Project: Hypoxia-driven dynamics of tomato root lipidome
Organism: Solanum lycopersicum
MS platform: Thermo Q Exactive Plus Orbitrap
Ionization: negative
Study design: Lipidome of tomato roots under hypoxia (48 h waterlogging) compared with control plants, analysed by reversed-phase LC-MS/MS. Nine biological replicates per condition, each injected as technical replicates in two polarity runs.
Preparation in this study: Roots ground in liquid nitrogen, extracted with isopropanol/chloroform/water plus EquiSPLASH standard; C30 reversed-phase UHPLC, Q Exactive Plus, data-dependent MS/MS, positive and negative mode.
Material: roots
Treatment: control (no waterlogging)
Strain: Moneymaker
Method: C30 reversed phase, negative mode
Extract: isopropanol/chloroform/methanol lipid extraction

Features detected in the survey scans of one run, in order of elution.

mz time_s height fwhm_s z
271.0161 1224 5.3e4 58 -
112.9803 1225 1.8e5 40 -
856.6070 1225 1.3e5 14 -
115.9153 1225 7.3e4 34 -
127.0387 1227 1.2e5 6 -
158.8920 1227 8.3e4 11 -
437.2058 1229 3.4e5 74 -
636.5920 1229 9.5e4 10 -
483.1958 1229 8.1e4 48 -
113.0228 1230 3.0e5 11 -
672.5705 1230 1.2e5 10 1
782.5250 1230 9.4e4 10 1
960.7064 1230 9.3e4 10 1
842.6706 1230 7.6e4 16 -
794.5823 1230 7.2e4 10 -
112.9468 1230 6.3e4 11 -
890.6850 1232 2.4e5 16 1
699.5894 1232 9.6e4 10 1
483.2115 1234 5.3e4 27 -
868.6074 1235 4.0e5 13 1
112.9805 1235 1.8e5 31 -
127.0387 1235 1.1e5 8 -
158.9689 1237 9.2e4 24 -
878.6498 1237 8.4e4 16 -
115.9151 1237 8.3e4 21 -
737.5940 1238 4.7e5 8 1
783.5999 1238 3.1e5 8 1
956.6654 1238 1.9e5 18 1
407.1688 1238 1.3e5 73 1
768.5974 1238 1.2e5 8 -
158.9681 1238 1.1e5 55 -
700.6107 1238 8.9e4 10 -
814.5875 1238 7.8e4 8 -
116.9238 1238 7.5e4 24 -
234.9293 1238 6.4e4 44 -
879.6349 1240 1.7e5 10 1
158.8921 1242 7.5e4 13 -
112.9907 1242 6.8e4 50 -
239.0596 1242 5.8e4 8 -
763.6097 1243 1.2e5 10 1
